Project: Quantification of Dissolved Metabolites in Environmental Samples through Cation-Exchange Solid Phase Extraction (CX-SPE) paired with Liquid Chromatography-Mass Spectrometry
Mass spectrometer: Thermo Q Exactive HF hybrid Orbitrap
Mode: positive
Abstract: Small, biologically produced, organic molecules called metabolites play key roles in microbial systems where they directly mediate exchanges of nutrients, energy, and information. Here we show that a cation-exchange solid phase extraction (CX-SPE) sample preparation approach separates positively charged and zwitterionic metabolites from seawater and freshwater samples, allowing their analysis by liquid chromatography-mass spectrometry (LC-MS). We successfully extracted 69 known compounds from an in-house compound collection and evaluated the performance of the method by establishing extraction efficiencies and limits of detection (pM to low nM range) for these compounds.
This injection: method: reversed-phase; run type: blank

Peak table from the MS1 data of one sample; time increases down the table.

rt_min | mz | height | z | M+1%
2.58 | 144.031 | 1.8e5 | - | -
2.58 | 171.102 | 7.9e4 | - | -
2.58 | 251.008 | 7.3e4 | - | -
2.58 | 132.524 | 1.1e5 | - | -
2.59 | 168.055 | 7.7e4 | - | -
2.60 | 181.086 | 5.7e4 | - | -
2.61 | 188.564 | 2.1e5 | - | -
2.61 | 126.092 | 2.1e5 | - | -
2.61 | 129.091 | 1.6e5 | - | -
2.62 | 174.055 | 2.6e5 | 1 | 13
2.62 | 110.522 | 1.3e5 | - | -
2.62 | 99.014 | 1.0e5 | - | -
2.62 | 255.944 | 2.0e5 | - | -
2.63 | 107.086 | 1.3e5 | - | -
2.63 | 100.025 | 1.3e5 | - | -
2.63 | 214.903 | 7.0e4 | - | -
2.63 | 121.101 | 5.9e4 | - | -
2.63 | 123.117 | 1.9e5 | - | -
2.63 | 145.134 | 1.6e5 | - | -
2.64 | 167.549 | 1.9e5 | - | -
2.64 | 127.021 | 9.0e4 | - | -
2.64 | 151.112 | 6.9e4 | - | -
2.64 | 99.014 | 9.0e4 | - | -
2.66 | 139.112 | 1.0e5 | - | -
2.66 | 171.102 | 7.3e4 | - | -
2.66 | 245.915 | 5.5e4 | - | -
2.67 | 208.191 | 9.7e4 | - | -
2.68 | 155.107 | 1.8e5 | - | -
2.68 | 180.102 | 1.1e5 | - | -
2.68 | 172.133 | 1.0e5 | - | -
2.68 | 214.904 | 8.4e4 | - | -
2.68 | 185.115 | 7.2e4 | - | -
2.70 | 188.564 | 2.1e5 | - | -
2.71 | 210.107 | 5.9e4 | - | -
2.71 | 99.014 | 8.8e4 | - | -
2.72 | 229.191 | 6.4e4 | - | -
2.72 | 184.133 | 1.8e5 | - | -
2.72 | 187.050 | 6.3e4 | - | -
2.73 | 130.967 | 1.1e5 | - | -
2.74 | 109.065 | 2.9e5 | 1 | 9
2.74 | 186.113 | 1.1e5 | - | -
2.74 | 214.143 | 9.4e4 | - | -
2.74 | 169.086 | 3.6e5 | 1 | 12
2.74 | 111.081 | 2.4e5 | - | -
2.74 | 171.102 | 1.2e5 | - | -
2.74 | 123.081 | 1.1e5 | - | -
2.75 | 232.154 | 1.1e5 | - | -
2.75 | 213.280 | 9.1e4 | - | -
2.75 | 216.159 | 8.0e4 | - | -
2.75 | 188.128 | 7.7e4 | - | -
2.76 | 214.904 | 8.6e4 | - | -
2.77 | 130.123 | 8.4e4 | - | -
2.77 | 371.228 | 1.3e5 | - | -
2.78 | 110.522 | 1.5e5 | - | -
2.79 | 416.286 | 1.6e5 | - | -
2.79 | 409.184 | 6.0e4 | - | -
2.80 | 165.102 | 5.1e4 | - | -
2.80 | 213.280 | 9.3e4 | - | -
2.80 | 214.903 | 8.7e4 | - | -
2.80 | 226.090 | 5.6e4 | - | -
2.81 | 162.055 | 5.8e4 | - | -
2.82 | 99.014 | 7.6e4 | - | -
2.82 | 166.086 | 5.3e4 | - | -
2.84 | 110.522 | 1.2e5 | - | -
2.84 | 130.967 | 9.1e4 | - | -
2.84 | 99.014 | 8.1e4 | - | -
2.84 | 158.097 | 5.3e4 | - | -
2.84 | 137.096 | 5.1e4 | - | -
2.85 | 171.102 | 1.2e5 | - | -
2.85 | 119.086 | 5.1e4 | - | -
2.87 | 153.091 | 1.9e5 | 1 | 11
2.88 | 152.065 | 5.5e4 | - | -
2.88 | 193.084 | 5.4e4 | - | -
2.88 | 188.564 | 2.0e5 | - | -
2.88 | 402.234 | 8.8e4 | - | -
2.89 | 213.280 | 8.5e4 | - | -
2.89 | 214.904 | 8.4e4 | - | -
2.89 | 111.541 | 7.1e4 | - | -
2.91 | 181.034 | 6.5e4 | - | -
2.91 | 91.028 | 1.7e5 | - | -
2.92 | 188.563 | 1.8e5 | - | -
2.92 | 213.924 | 9.3e4 | - | -
2.92 | 130.967 | 8.8e4 | - | -
2.92 | 222.974 | 7.6e4 | - | -
2.92 | 214.254 | 6.5e4 | - | -
2.92 | 164.139 | 9.5e4 | - | -
2.92 | 202.016 | 8.6e4 | - | -
2.93 | 200.071 | 6.9e4 | - | -
2.94 | 186.044 | 2.8e5 | - | -
2.94 | 251.201 | 8.3e4 | - | -
2.94 | 216.096 | 2.9e5 | - | -
2.94 | 252.198 | 2.9e5 | - | -
2.94 | 262.050 | 1.5e5 | - | -
2.94 | 228.098 | 1.5e5 | 2 | 19
2.94 | 131.064 | 1.3e5 | - | -
2.94 | 99.014 | 8.3e4 | - | -
2.94 | 236.222 | 7.4e4 | - | -
2.94 | 110.049 | 7.1e4 | - | -
2.94 | 409.211 | 5.3e4 | - | -
2.94 | 224.167 | 5.2e4 | - | -
